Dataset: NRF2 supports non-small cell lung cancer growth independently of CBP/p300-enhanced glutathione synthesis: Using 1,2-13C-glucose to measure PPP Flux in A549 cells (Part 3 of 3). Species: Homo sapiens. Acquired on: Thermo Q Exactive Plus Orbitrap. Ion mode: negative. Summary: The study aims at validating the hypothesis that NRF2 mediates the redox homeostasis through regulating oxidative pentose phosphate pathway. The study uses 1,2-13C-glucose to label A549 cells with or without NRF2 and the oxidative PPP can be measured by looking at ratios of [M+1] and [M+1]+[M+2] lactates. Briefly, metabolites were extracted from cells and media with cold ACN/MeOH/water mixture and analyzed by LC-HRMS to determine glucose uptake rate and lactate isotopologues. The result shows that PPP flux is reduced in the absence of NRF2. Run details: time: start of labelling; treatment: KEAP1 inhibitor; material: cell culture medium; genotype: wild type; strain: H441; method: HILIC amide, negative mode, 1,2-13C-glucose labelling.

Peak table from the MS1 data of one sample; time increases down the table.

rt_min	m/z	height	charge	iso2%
4.40	211.170	1.1e5	-	-
4.40	281.248	9.5e4	-	-
4.40	112.998	8.0e4	-	-
4.40	148.969	1.0e5	-	-
4.41	101.980	2.6e5	-	-
4.41	125.898	1.3e5	-	-
4.41	350.028	1.0e5	-	-
4.41	159.102	6.9e4	-	-
4.41	116.933	2.5e5	-	-
4.41	169.876	2.2e5	-	-
4.41	339.904	1.9e5	-	-
4.41	381.881	1.5e5	-	-
4.41	126.904	7.6e4	-	-
4.41	309.280	6.7e4	-	-
4.41	117.927	5.7e5	-	-
4.41	364.070	2.8e5	2	-
4.41	96.975	2.0e5	-	-
4.41	163.519	1.5e5	-	-
4.41	96.008	1.1e5	-	-
4.41	225.186	9.8e4	-	-
4.41	295.264	7.3e4	-	-
4.42	106.040	8.7e5	-	-
4.42	129.055	4.4e5	-	-
4.43	120.522	9.7e5	-	-
4.43	175.002	7.3e5	2	-
4.43	143.020	2.6e5	-	-
4.43	205.514	1.1e5	-	-
4.43	330.051	9.1e4	-	-
4.43	131.034	8.7e4	-	-
4.43	121.023	7.6e4	-	-
4.44	132.922	4.1e5	-	-
4.44	238.870	9.0e4	-	-
4.44	216.003	1.2e5	-	-
4.44	103.002	9.9e4	-	-
4.45	206.500	1.6e5	-	-
4.45	378.720	9.0e4	-	-
4.45	162.892	7.9e4	-	-
4.45	253.997	7.6e4	-	-
4.45	351.012	8.1e5	1	-
4.45	205.012	4.1e5	-	-
4.45	241.050	3.8e5	1	-
4.45	125.899	1.8e5	-	-
4.45	424.081	1.8e5	-	-
4.45	355.557	1.4e5	-	-
4.45	248.984	1.4e5	-	-
4.45	284.056	1.4e5	-	-
4.45	174.992	1.4e5	-	-
4.45	212.995	1.3e5	-	-
4.45	383.881	1.2e5	-	-
4.45	66.017	1.0e5	-	-
4.45	418.077	9.8e4	-	-
4.45	184.052	6.7e4	-	-
4.45	285.040	6.5e5	1	-
4.45	410.083	2.9e5	-	-
4.45	371.393	2.1e5	-	-
4.45	249.100	1.2e5	-	-
4.46	153.007	2.2e5	-	-
4.46	169.876	2.0e5	-	-
4.46	419.089	1.6e5	-	-
4.46	197.060	1.1e5	-	-
4.46	240.870	1.0e5	-	-
4.46	343.046	1.0e5	-	-
4.46	421.074	8.9e4	-	-
4.46	216.992	7.1e4	-	-
4.46	194.901	6.7e4	-	-
4.46	241.181	1.2e5	-	-
4.46	325.311	9.0e4	-	-
4.47	121.024	9.0e4	-	-
4.47	82.040	7.1e4	-	-
4.47	248.960	1.5e5	-	-
4.47	237.871	7.1e4	-	-
4.48	356.049	3.2e5	-	-
4.48	371.058	3.0e5	-	-
4.48	343.059	2.5e5	2	-
4.48	363.554	2.0e5	-	-
4.48	410.585	1.5e5	-	-
4.48	371.728	1.1e5	-	-
4.48	378.386	1.1e5	-	-
4.48	386.544	7.8e4	-	-
4.48	332.038	6.9e4	-	-
4.48	117.927	9.6e5	-	-
4.48	375.553	6.9e5	2	-
4.48	365.565	5.0e5	-	-
4.48	329.050	4.9e5	-	-
4.48	135.970	2.9e5	-	-
4.48	125.899	1.7e5	-	-
4.48	143.020	1.6e5	-	-
4.48	370.731	1.2e5	-	-
4.48	156.981	8.2e4	-	-
4.48	276.582	7.1e4	-	-
4.48	328.836	6.7e4	-	-
4.49	248.962	1.2e5	-	-
4.49	163.942	9.0e4	-	-
4.49	155.008	7.4e4	-	-
4.49	109.039	2.5e5	-	-
4.49	269.212	9.0e4	-	-
4.49	424.582	7.9e4	-	-
4.49	184.009	7.4e4	-	-
4.49	203.022	1.1e5	-	-
4.50	369.726	7.3e4	-	-
4.50	88.987	2.4e5	-	-
4.50	72.992	1.4e5	-	-
4.50	107.035	1.3e5	-	-
4.50	148.051	7.1e4	-	-
4.51	364.056	9.1e4	-	-
4.51	248.846	9.0e4	-	-
4.51	141.010	1.1e5	-	-
4.51	100.932	6.9e4	-	-
4.51	282.958	6.7e4	-	-
4.52	125.899	1.7e5	-	-
4.52	212.979	7.8e5	-	-
4.52	417.073	3.4e5	-	-
4.52	242.705	2.1e5	-	-
4.52	310.036	1.9e5	-	-
4.52	143.020	1.5e5	-	-
4.52	366.066	1.3e5	-	-
4.52	376.556	8.6e4	-	-
4.52	557.092	8.5e4	-	-
4.52	372.062	6.9e4	-	-
4.52	730.131	1.0e5	-	-
4.53	342.567	1.6e5	-	-
4.53	169.876	2.1e5	-	-
4.53	133.922	6.8e4	-	-
4.54	361.020	1.3e5	-	-
4.54	141.010	1.1e5	-	-
4.54	234.872	6.9e4	-	-
4.54	243.040	1.6e5	-	-
4.54	217.011	1.2e5	-	-
4.54	573.104	9.5e4	2	-
4.54	378.317	6.7e4	-	-
4.55	125.899	1.8e5	-	-
4.55	141.070	1.1e5	-	-
4.55	180.005	9.7e4	-	-
4.55	197.154	8.3e4	-	-
4.55	382.068	7.2e4	-	-
4.55	376.741	1.3e5	-	-
4.55	416.413	1.2e5	-	-
4.55	155.063	6.9e4	-	-
4.56	143.020	1.3e5	-	-
4.56	260.976	8.6e4	-	-
4.58	117.927	1.1e6	-	-
4.58	120.522	5.2e5	-	-
4.58	125.042	5.0e5	-	-
4.58	125.899	1.6e5	-	-
4.58	169.876	2.1e5	-	-
4.58	115.919	1.9e5	-	-
4.58	130.991	1.4e5	-	-
4.58	249.100	9.1e4	-	-
4.58	557.092	8.0e4	-	-
4.58	382.403	7.1e4	-	-
4.59	178.972	2.8e5	-	-
4.59	376.406	1.4e5	-	-
4.59	121.040	9.3e4	-	-
4.59	197.048	7.1e4	-	-
4.59	265.043	6.7e4	-	-
4.60	364.046	2.7e5	2	-
4.60	141.010	9.8e4	-	-
4.60	216.992	7.1e4	-	-
4.60	372.068	1.1e5	-	-
4.60	381.734	1.4e5	-	-
4.61	61.971	1.8e5	-	-
4.61	61.989	1.1e5	-	-
4.61	143.020	1.1e5	-	-
4.61	416.747	1.0e5	-	-
4.61	154.938	6.8e4	-	-
4.61	407.416	9.8e4	-	-
4.62	358.944	9.1e4	-	-
4.62	248.847	8.3e4	-	-
4.62	105.045	8.2e4	-	-
4.62	544.101	7.3e4	-	-
4.62	134.035	6.9e4	-	-
4.62	106.040	1.1e6	-	-
4.62	125.899	1.9e5	-	-
4.62	169.876	1.8e5	-	-
4.62	371.392	1.7e5	-	-
4.62	362.733	1.6e5	-	-
4.62	189.040	8.4e4	-	-
4.62	116.886	8.2e4	-	-
4.62	116.923	6.7e4	-	-
4.63	68.013	3.3e5	-	-
4.63	109.039	2.6e5	-	-
4.63	107.035	1.2e5	-	-
4.63	136.050	8.7e4	-	-
4.63	113.034	7.4e4	-	-
4.63	118.040	7.4e4	-	-
4.63	122.035	7.3e4	-	-
4.64	145.086	6.8e4	-	-
4.64	123.055	1.1e5	-	-
4.64	377.048	8.2e4	-	-
4.65	125.899	1.8e5	-	-
4.65	141.070	8.3e4	-	-
4.65	174.946	5.1e5	-	-
4.65	250.695	2.4e5	-	-
4.65	228.704	1.4e5	-	-
4.65	143.020	1.2e5	-	-
4.66	407.081	1.4e5	-	-
4.66	158.988	8.0e4	-	-
4.66	154.938	7.4e4	-	-
4.67	106.040	9.1e5	-	-
4.67	376.045	9.0e5	2	-
4.67	250.361	7.2e5	-	-
4.67	384.061	2.9e5	3	-
4.67	251.029	1.0e5	-	-
4.67	124.050	8.2e4	-	-
4.67	368.058	7.6e4	2	-
4.67	132.056	7.5e4	-	-
4.67	155.007	6.9e4	-	-
4.67	237.030	4.8e5	3	-
4.67	243.702	3.4e5	-	-
4.67	143.914	1.1e5	-	-
4.67	141.021	8.6e4	-	-
4.67	137.985	7.7e4	-	-
4.67	140.962	7.7e4	-	-
4.67	273.891	7.6e4	-	-
4.68	366.057	8.5e5	-	-
4.68	295.018	1.3e5	-	-
4.68	269.026	1.2e5	-	-
4.68	199.043	9.6e4	-	-
4.68	277.576	8.1e4	-	-
4.68	267.030	6.9e4	-	-
4.68	116.971	6.8e4	-	-
4.68	387.036	8.9e4	-	-
4.68	440.947	7.9e4	-	-
4.68	376.734	8.2e5	3	-
4.68	192.911	4.1e5	-	-
4.68	244.357	2.0e5	-	-
4.68	277.074	1.2e5	-	-
4.68	269.360	9.8e4	-	-
4.68	244.036	9.5e4	-	-
4.68	237.698	9.0e4	-	-
4.68	577.098	6.7e4	-	-
4.69	311.020	3.5e5	-	-
4.69	228.370	3.4e5	-	-
4.69	565.605	2.9e5	2	-
4.69	169.876	2.1e5	-	-
4.69	366.558	2.0e5	-	-
4.69	128.034	9.1e4	-	-
4.69	249.100	9.0e4	-	-
4.69	116.968	8.9e4	-	-
4.69	141.070	8.4e4	-	-
4.69	85.998	8.2e4	-	-
4.69	356.550	1.5e5	-	-
4.69	269.248	1.3e5	-	-
4.69	378.814	9.0e4	-	-
4.69	371.727	7.0e4	-	-
4.69	155.063	7.0e4	-	-
4.70	125.899	1.8e5	-	-
4.70	209.040	9.7e4	-	-
4.70	129.055	3.9e5	-	-
4.70	244.692	1.0e5	-	-
4.71	78.958	5.0e5	-	-
4.71	297.280	1.2e5	-	-
4.71	321.064	1.2e5	-	-
4.72	196.902	2.7e5	-	-
4.72	222.366	1.2e5	-	-
4.72	213.707	1.2e5	-	-
4.72	185.081	7.4e4	-	-
4.72	731.115	7.1e4	-	-
4.72	364.070	6.7e4	-	-
4.72	155.107	6.7e4	-	-
4.72	142.015	8.7e5	-	-
4.72	184.380	1.6e5	-	-
4.72	141.010	9.6e4	-	-
4.72	270.889	8.4e4	-	-
4.72	216.992	6.9e4	-	-
4.73	116.933	3.1e5	-	-
4.73	125.899	2.2e5	-	-
4.73	116.923	8.9e4	-	-
4.73	373.061	8.3e4	-	-
4.74	198.983	1.2e5	-	-
4.74	365.063	2.4e5	-	-
4.74	312.023	7.9e4	-	-
4.75	372.559	2.3e5	-	-
4.75	62.003	9.5e4	-	-
4.75	248.846	8.7e4	-	-
4.75	566.608	7.5e4	-	-
4.75	254.959	2.4e5	-	-
4.75	95.980	7.6e4	-	-
4.77	106.040	8.4e5	-	-
4.77	378.814	8.5e4	-	-
4.78	378.386	9.4e4	-	-
4.78	124.990	7.4e4	-	-
4.78	155.007	6.9e4	-	-
4.79	94.979	9.6e5	-	-
4.79	116.886	8.9e4	-	-
4.79	375.553	8.6e4	-	-
4.79	61.001	6.6e4	-	-
4.79	273.883	3.1e5	-	-
4.79	125.899	1.6e5	-	-
4.79	283.537	9.7e4	-	-
4.80	392.051	9.4e4	-	-
4.80	202.025	8.3e4	-	-
4.80	109.039	2.9e5	-	-
4.80	107.035	1.7e5	-	-
4.80	276.941	1.4e5	-	-
4.80	124.050	1.1e5	-	-
4.80	136.050	6.7e4	-	-
4.80	118.040	6.7e4	-	-
4.81	376.390	1.1e5	-	-
4.81	567.100	1.1e5	-	-
4.81	99.924	1.3e5	-	-
4.82	382.066	1.4e5	-	-
4.83	288.040	2.8e5	-	-
4.83	362.399	2.5e5	-	-
4.83	116.968	8.4e4	-	-
4.83	363.068	8.0e4	-	-
4.84	62.003	1.8e5	-	-
4.84	378.563	9.8e4	-	-
4.84	155.064	7.0e4	-	-
4.84	288.542	1.0e5	-	-
4.84	282.795	3.4e5	-	-
4.84	125.899	2.2e5	-	-
4.84	510.762	1.3e5	-	-
4.85	389.713	8.4e4	3	-
4.86	106.040	7.4e5	-	-
4.86	61.971	1.8e5	-	-
4.86	124.050	1.0e5	-	-
4.86	382.401	8.9e4	-	-
4.87	352.927	9.1e4	-	-
4.87	121.039	8.4e4	-	-
4.88	210.900	1.2e5	-	-
4.88	125.899	2.4e5	-	-
4.88	169.876	1.8e5	-	-
4.88	407.416	9.1e4	-	-
4.88	577.087	8.1e4	2	-
4.88	249.100	9.1e4	-	-
4.88	351.860	8.6e4	-	-
4.89	94.979	1.0e6	-	-
4.89	123.901	5.8e5	-	-
4.89	95.951	5.8e5	-	-
4.89	384.389	5.2e5	3	-
4.89	566.096	3.2e5	2	-
4.89	314.930	2.8e5	-	-
4.89	283.046	1.2e5	-	-
4.89	176.842	9.0e4	-	-
4.89	271.547	7.7e4	-	-
4.89	155.063	7.6e4	-	-
4.89	107.035	7.2e4	-	-
4.89	505.088	6.7e4	-	-
4.89	195.905	1.1e6	-	-
4.89	236.953	9.5e5	-	-
4.89	114.933	6.1e5	-	-
4.89	288.291	2.0e5	-	-
4.89	391.717	1.1e5	-	-
4.90	112.954	5.1e5	-	-
4.90	133.013	2.0e5	-	-
4.90	347.735	1.0e5	-	-
4.90	416.413	6.7e4	-	-
4.90	387.026	6.7e4	-	-
4.91	239.201	8.7e4	-	-
4.92	274.880	1.5e5	-	-
4.92	94.979	1.0e6	1	-
4.92	135.944	8.0e5	-	-
4.92	169.876	1.7e5	-	-
4.92	248.845	7.9e4	-	-
4.92	116.886	9.2e4	-	-
4.92	140.962	6.9e4	-	-
4.93	60.019	2.0e5	-	-
4.93	376.390	6.7e4	-	-
4.93	155.007	7.3e4	-	-
4.93	252.924	7.2e4	-	-
4.94	116.933	3.2e5	-	-
4.94	382.820	1.0e5	-	-
4.95	155.007	7.1e4	-	-
4.95	228.704	7.0e4	-	-
4.95	282.544	3.8e5	-	-
4.95	350.860	2.5e5	-	-
4.95	125.899	1.7e5	-	-
4.96	385.058	1.2e5	-	-
4.96	106.040	6.4e5	-	-
4.97	116.933	3.0e5	-	-
4.97	125.899	2.3e5	-	-
4.97	199.987	7.0e4	-	-
4.97	271.547	1.1e5	-	-
4.98	135.944	7.6e5	-	-
4.98	167.877	2.6e5	-	-
4.98	293.536	7.7e4	-	-
4.98	370.869	9.3e4	-	-
4.98	144.065	7.0e4	-	-
4.99	309.280	6.7e4	-	-
5.00	118.932	1.2e5	-	-
5.00	334.938	7.2e4	-	-
5.00	364.046	7.1e4	-	-
5.00	196.909	1.1e5	-	-
5.00	116.968	9.3e4	-	-
5.01	290.894	7.3e4	-	-
5.02	169.876	1.8e5	-	-
5.02	292.891	1.8e5	-	-
5.02	118.040	8.2e4	-	-
5.03	121.040	7.3e4	-	-
5.04	125.899	2.0e5	-	-
5.04	76.969	1.2e5	-	-
5.04	234.921	9.8e4	-	-
5.04	155.063	8.0e4	-	-
5.04	389.713	8.0e4	-	-
5.04	178.842	7.0e4	-	-
5.04	91.029	5.0e5	-	-
5.04	249.100	8.4e4	-	-
5.04	141.070	6.8e4	-	-
5.05	368.871	7.1e4	-	-
